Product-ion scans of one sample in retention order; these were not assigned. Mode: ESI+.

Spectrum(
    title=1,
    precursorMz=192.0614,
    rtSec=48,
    peakList=[(128.019, 1000), (146.029, 256), (105.963, 152), (110.009, 95), (107.960, 92), (106.966, 80), (151.035, 68), (150.956, 66), (168.967, 62), (149.953, 57), (167.963, 52), (100.025, 46), (169.960, 42), (151.949, 42)]
)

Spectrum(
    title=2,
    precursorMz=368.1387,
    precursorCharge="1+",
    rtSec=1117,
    peakList=[(293.091, 1000), (275.081, 860), (368.138, 275), (344.976, 43)]
)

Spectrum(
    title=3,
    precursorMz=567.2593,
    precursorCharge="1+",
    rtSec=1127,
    peakList=[(567.258, 1000), (438.204, 157), (95.086, 89), (109.101, 86), (121.101, 63), (125.095, 58), (271.850, 57), (175.148, 53), (133.101, 52), (135.116, 51), (97.101, 50), (71.888, 49), (303.310, 47), (400.876, 47)]
)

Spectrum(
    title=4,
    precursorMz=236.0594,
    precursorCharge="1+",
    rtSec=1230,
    peakList=[(172.115, 1000), (116.053, 709), (236.059, 297), (57.070, 240), (59.991, 108)]
)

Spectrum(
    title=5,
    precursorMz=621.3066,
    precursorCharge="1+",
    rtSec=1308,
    peakList=[(621.305, 1000), (561.285, 404), (493.254, 30), (324.918, 28), (241.949, 24)]
)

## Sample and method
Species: Solanum swartzianum
Mass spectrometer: Q Exactive Plus
Preparation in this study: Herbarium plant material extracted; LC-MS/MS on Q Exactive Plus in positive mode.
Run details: material: herbarium plant specimen; method: positive mode, Q Exactive Plus
Dataset: RFA Herbarium Solanum samples 2018
Keywords: Solanum, Herbarium
Accession: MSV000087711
